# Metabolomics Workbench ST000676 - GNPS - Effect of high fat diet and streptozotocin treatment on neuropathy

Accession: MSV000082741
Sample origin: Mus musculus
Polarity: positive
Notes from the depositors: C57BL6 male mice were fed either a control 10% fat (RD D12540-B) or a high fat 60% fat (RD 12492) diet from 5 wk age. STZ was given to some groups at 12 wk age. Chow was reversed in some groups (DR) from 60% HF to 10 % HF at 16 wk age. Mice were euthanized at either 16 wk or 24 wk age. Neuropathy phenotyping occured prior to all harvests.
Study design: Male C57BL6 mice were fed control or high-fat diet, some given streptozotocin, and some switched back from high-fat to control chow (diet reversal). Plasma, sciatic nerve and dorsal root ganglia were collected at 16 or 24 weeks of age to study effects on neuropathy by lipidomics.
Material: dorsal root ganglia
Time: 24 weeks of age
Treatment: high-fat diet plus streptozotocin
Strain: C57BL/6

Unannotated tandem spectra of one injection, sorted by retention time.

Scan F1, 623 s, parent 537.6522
Product m/z	rel. int.
284.3308	0.35
285.3338	0.44
535.7227	0.06
535.9047	1.00

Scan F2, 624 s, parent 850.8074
Product m/z	rel. int.
549.4865	0.06
550.4895	0.18
551.4965	0.29
552.5063	0.32
553.5086	0.32
575.5017	0.23
576.5067	0.80
577.5098	1.00
578.5221	0.16
579.5236	0.21
604.5331	0.04
605.5419	0.04
833.7451	0.04

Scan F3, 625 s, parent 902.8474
Product m/z	rel. int.
263.2362	0.03
265.2517	0.04
339.2889	0.03
340.2931	0.03
601.5170	0.48
602.5205	0.95
603.5237	1.00
604.5355	0.63
605.5386	0.63
867.7690	0.07
885.7791	0.48
899.9155	0.04

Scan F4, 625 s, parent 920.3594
Product m/z	rel. int.
613.8900	0.26
614.8929	0.54
615.8958	0.62
616.8994	0.04
920.3530	1.00

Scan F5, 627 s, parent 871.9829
Product m/z	rel. int.
184.0739	1.00
536.6078	0.36
574.4904	0.50
575.4998	0.44
592.6251	0.38
593.6234	0.27
593.6534	0.52
593.6838	0.19
599.4955	0.27
600.5033	0.32
601.5026	0.16
601.5255	0.24
687.6176	0.59
855.7587	0.19

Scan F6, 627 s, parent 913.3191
Product m/z	rel. int.
607.8538	0.03
608.8585	0.30
609.8656	0.34
610.8720	0.28
611.8781	0.21
612.8833	0.12
613.8877	0.06
913.3173	1.00

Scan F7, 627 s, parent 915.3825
Product m/z	rel. int.
609.8641	0.12
610.8710	0.97
611.8778	1.00
612.8836	0.69
613.8893	0.28
614.8925	0.04

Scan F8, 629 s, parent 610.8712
Product m/z	rel. int.
300.3255	0.15
300.3599	0.01
316.3146	0.02
355.0636	0.02
356.0634	0.01
509.6116	0.02
550.5929	0.01
575.4904	0.02
575.5142	0.02
578.6131	0.01
592.5653	0.04
592.6615	0.01
608.9333	0.01
610.8761	1.00

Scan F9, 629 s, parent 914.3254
Product m/z	rel. int.
601.5173	0.05
608.8585	0.03
609.8670	0.26
610.8716	0.32
611.8784	0.24
612.8849	0.13
613.8869	0.06
615.5366	0.05
617.5483	0.05
914.3267	1.00

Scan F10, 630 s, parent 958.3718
Product m/z	rel. int.
59.0636	0.03
88.1126	0.01
611.8730	0.01
675.5192	0.01
955.7285	0.02
958.3702	1.00

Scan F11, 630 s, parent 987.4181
Product m/z	rel. int.
88.1121	0.08
829.7173	0.05
905.7574	0.49
929.7579	0.07
987.4202	1.00

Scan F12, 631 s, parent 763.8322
Product m/z	rel. int.
184.0731	0.10
340.3599	0.04
662.7148	0.03
676.7332	1.00
763.8282	0.42

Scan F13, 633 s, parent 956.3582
Product m/z	rel. int.
59.0636	0.06
577.5282	0.09
578.5030	0.11
605.5266	0.07
605.5492	0.06
606.5446	0.13
654.5344	0.08
655.5529	0.07
656.5581	0.14
855.7422	0.50
855.7797	0.12
897.6821	0.08
938.8010	0.15
956.3650	1.00

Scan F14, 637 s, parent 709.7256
Product m/z	rel. int.
282.3198	0.08
310.3487	0.96
312.3567	0.07
328.3542	0.05
338.3793	0.95
340.3900	0.03
356.3972	0.06
366.4079	0.10
709.7266	1.00

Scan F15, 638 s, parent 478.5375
Product m/z	rel. int.
88.1137	1.00
478.5360	0.20

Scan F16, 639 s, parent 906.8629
Product m/z	rel. int.
602.5214	0.08
603.5291	0.21
604.5332	0.58
605.5399	0.91
606.5449	1.00
607.5468	0.78
608.5612	0.19
609.5630	0.12
889.8018	0.14

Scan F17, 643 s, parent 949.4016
Product m/z	rel. int.
564.6386	0.02
564.6687	0.01
612.8824	0.14
613.8893	0.09
643.9268	0.02
644.9404	0.35
645.5340	0.01
645.9461	0.16
881.7726	0.02
889.6236	0.01
907.7914	0.02
933.7811	0.03
946.3336	0.01
949.4008	1.00

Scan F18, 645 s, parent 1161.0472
Product m/z	rel. int.
264.2696	0.03
564.6473	0.04
612.6115	0.03
630.6172	0.13
632.6368	0.03
648.6266	0.03
1143.0267	0.73
1161.0360	1.00

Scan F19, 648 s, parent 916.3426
Product m/z	rel. int.
601.5158	0.02
603.5294	0.04
610.8691	0.02
611.8784	0.37
612.8829	0.37
613.8907	0.13
614.8869	0.02
617.5490	0.08
619.5694	0.01
883.7616	0.02
916.3342	1.00

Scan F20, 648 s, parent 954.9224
Product m/z	rel. int.
564.6418	1.00
605.5494	0.05
607.5624	0.03
627.5331	0.05
633.5798	0.16
653.5470	0.11
655.5591	0.07
937.8151	0.11

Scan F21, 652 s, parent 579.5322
Product m/z	rel. int.
95.0869	0.01
253.2524	0.02
301.1415	0.18
577.6809	0.01
579.5333	1.00

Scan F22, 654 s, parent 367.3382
Product m/z	rel. int.
88.1135	1.00
89.1164	0.35
367.3357	0.25

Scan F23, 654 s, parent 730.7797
Product m/z	rel. int.
294.3153	0.04
339.2890	1.00
392.2919	0.54
712.5652	0.04
730.7760	0.35

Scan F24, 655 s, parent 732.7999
Product m/z	rel. int.
184.0731	0.04
301.2892	0.01
312.3258	0.04
339.2887	0.11
340.2928	0.18
340.3563	0.05
341.2948	0.10
383.3676	0.06
392.2900	0.05
393.2971	0.09
394.2972	0.06
714.5712	0.01
715.6320	0.01
732.7906	1.00

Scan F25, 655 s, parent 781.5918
Product m/z	rel. int.
362.2790	0.02
389.3014	0.10
390.3076	0.14
392.2864	0.03
392.3056	0.02
393.2939	0.06
420.3206	0.02
598.5447	0.01
705.7191	0.02
722.5346	0.02
746.6065	0.02
746.6222	0.04
763.5588	0.01
781.5864	1.00

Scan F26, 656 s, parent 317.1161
Product m/z	rel. int.
88.1111	0.03
98.9715	0.03
161.0929	0.01
177.1332	0.02
215.0942	0.02
246.2231	0.02
256.9613	0.06
256.9747	0.03
257.9243	0.02
258.1307	0.01
261.1110	0.02
282.2516	0.04
300.0634	0.01
317.1153	1.00

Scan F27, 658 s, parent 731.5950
Product m/z	rel. int.
184.0733	0.06
294.3171	0.04
295.3185	0.03
339.2876	0.96
340.2912	1.00
392.2912	0.50
393.2954	0.48
590.5499	0.05
713.5670	0.08

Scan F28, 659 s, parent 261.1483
Product m/z	rel. int.
98.9763	1.00
98.9919	0.16
99.9826	0.17
101.9444	0.06
109.0934	0.08
142.0356	0.27
158.9984	0.35
159.0412	0.08
160.0382	0.18
198.1241	0.09
200.9152	0.09
201.0063	0.06
242.9640	0.19
244.1137	0.11

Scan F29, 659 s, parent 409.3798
Product m/z	rel. int.
109.1002	0.06
135.1157	0.05
149.0226	0.55
149.1309	0.09
150.0263	0.31
167.0345	0.10
191.1799	0.15
205.1943	0.13
217.1942	0.06
226.9954	0.06
280.1703	0.06
331.9574	0.06
392.2864	0.79
409.3852	1.00

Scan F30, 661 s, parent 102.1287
Product m/z	rel. int.
57.0729	0.02
58.0676	0.12
60.0473	0.71
60.0839	0.31
74.0979	0.07
102.1277	1.00
